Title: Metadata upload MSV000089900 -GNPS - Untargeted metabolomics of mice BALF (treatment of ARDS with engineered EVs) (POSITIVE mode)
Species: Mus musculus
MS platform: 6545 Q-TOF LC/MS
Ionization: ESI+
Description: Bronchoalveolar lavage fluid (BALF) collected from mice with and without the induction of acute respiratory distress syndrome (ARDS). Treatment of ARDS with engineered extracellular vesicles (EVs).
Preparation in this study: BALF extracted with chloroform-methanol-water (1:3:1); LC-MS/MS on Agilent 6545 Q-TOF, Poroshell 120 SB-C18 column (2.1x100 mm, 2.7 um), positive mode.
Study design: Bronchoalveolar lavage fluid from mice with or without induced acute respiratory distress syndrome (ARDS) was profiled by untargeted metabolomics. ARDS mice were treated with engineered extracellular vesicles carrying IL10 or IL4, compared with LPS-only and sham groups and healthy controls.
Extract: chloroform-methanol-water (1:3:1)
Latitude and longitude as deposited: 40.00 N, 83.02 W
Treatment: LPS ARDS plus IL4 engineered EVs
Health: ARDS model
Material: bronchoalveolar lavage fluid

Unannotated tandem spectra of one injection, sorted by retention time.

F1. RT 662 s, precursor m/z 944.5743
944.5757 999
942.9050 148
942.8012 90
942.7546 75
942.6970 58
939.5848 67
926.5344 47
925.0206 68
867.2908 49
836.7808 68
803.3854 63
735.4999 67
133.0869 41
89.0583 66

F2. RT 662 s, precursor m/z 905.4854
905.4940 999
903.9832 37
903.7932 37
903.5971 35
902.7263 23
902.0234 20
901.8726 18
901.0534 19
900.7058 33
883.5062 17
856.8934 17
849.6185 17
762.7785 18
723.4293 17

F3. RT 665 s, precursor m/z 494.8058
494.8061 999
485.3004 14
472.2973 11
441.2688 11
283.1740 14
265.1677 31
243.1541 38
221.1397 50
177.1119 24
155.1002 11
133.0857 50
124.0773 13
89.0608 40
80.0546 11

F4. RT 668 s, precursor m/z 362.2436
362.2466 292
353.2480 218
352.7416 247
352.2411 999
343.7359 70
343.2369 415
334.7116 130
326.2803 71
306.9515 90
293.6833 163
269.1237 103
192.1379 86
100.1118 461
55.0525 215

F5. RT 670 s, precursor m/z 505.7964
505.7971 999
461.7720 10
452.7641 15
232.1331 28
221.1374 14
188.1034 38
177.1152 12
133.0839 11
89.0596 12

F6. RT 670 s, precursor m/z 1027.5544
1027.5553 999
1025.9612 114
1025.8389 52
1024.7260 53
1022.2701 53
1021.0148 36
1020.6982 52
1016.2877 54
1001.3131 45
928.1627 52
926.0265 26
913.1281 53
780.6003 41
79.0560 16

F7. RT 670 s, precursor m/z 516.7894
503.3267 348
472.7888 314
307.1747 300
287.1726 273
243.1534 603
221.1387 695
199.1283 705
177.1124 904
133.0856 999
89.0619 259
71.0516 275

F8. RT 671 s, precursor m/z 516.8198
516.8197 999
472.2928 13
353.2197 14
287.1772 14
278.1728 10
265.1660 16
221.1400 19
219.1245 13
199.1250 10
177.1124 35
155.0999 10
133.0860 51
89.0604 41
80.0540 12

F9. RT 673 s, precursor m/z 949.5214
949.5209 999
947.9709 45
947.1847 47
946.8369 42
946.0789 48
945.8157 65
935.7220 44
933.1448 42
931.2768 43
916.5149 43
912.3165 42
910.5403 43
883.6055 43
854.6829 44

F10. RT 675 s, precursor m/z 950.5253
950.5229 999
948.8358 76
948.6493 154
948.5765 98
947.7305 65
947.0571 63
937.9890 64
934.0611 63
932.9708 65
920.2047 65
896.2750 64
895.2889 63
852.9425 80
852.8828 64

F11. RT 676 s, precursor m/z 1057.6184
1057.6163 999
1055.8315 53
1055.1116 54
1052.8909 62
1051.9631 83
1031.7051 55
1001.0435 54
991.0654 55
961.6993 53
938.4694 54
936.2621 54
905.4217 54
891.1763 58
850.4337 53

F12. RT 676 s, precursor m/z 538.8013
538.8010 999
414.9677 21
243.1526 14
87.0446 11
